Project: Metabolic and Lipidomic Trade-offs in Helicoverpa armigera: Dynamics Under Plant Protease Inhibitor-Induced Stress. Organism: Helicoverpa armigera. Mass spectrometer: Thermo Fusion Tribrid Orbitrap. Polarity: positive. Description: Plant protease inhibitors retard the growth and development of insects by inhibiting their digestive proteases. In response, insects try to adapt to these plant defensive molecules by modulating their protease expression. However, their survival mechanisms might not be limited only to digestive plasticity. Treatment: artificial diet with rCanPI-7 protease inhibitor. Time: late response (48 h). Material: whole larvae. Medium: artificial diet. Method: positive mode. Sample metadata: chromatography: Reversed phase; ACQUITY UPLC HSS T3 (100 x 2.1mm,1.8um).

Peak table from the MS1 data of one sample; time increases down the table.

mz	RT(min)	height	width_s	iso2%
876.803	12.53	1.2e5	16	-
727.589	12.53	1.1e5	18	-
434.371	12.53	1.1e5	20	-
438.379	12.53	1.0e5	27	-
597.565	12.53	9.0e4	7	-
640.552	12.56	2.4e5	9	-
431.352	12.56	2.3e5	26	-
827.636	12.56	1.9e5	27	-
948.786	12.56	1.6e5	32	-
416.361	12.56	1.4e5	30	-
636.592	12.56	1.3e5	16	-
752.641	12.56	1.3e5	11	-
693.582	12.56	1.0e5	20	-
891.750	12.56	8.3e4	31	-
659.502	12.59	1.1e6	14	8
926.745	12.59	5.9e5	12	-
711.515	12.59	5.4e5	18	-
341.305	12.59	5.0e5	11	-
524.541	12.59	3.3e5	9	-
548.504	12.59	2.6e5	9	-
876.730	12.59	2.3e5	27	-
792.589	12.59	1.7e5	25	-
900.729	12.59	1.6e5	20	-
923.775	12.59	1.5e5	23	-
792.660	12.59	1.3e5	11	-
620.521	12.59	1.3e5	12	-
638.523	12.59	1.3e5	7	-
614.484	12.59	9.3e4	36	-
770.572	12.59	9.1e4	16	-
614.536	12.59	7.5e4	11	-
582.583	12.62	7.6e5	12	-
796.622	12.62	7.3e5	30	-
669.544	12.62	4.2e5	12	-
828.652	12.62	2.8e5	16	46
920.757	12.62	2.6e5	20	-
664.624	12.62	1.3e5	9	-
848.734	12.62	1.2e5	16	-
511.328	12.62	1.2e5	34	-
802.676	12.62	1.1e5	7	-
875.790	12.62	8.6e4	11	-
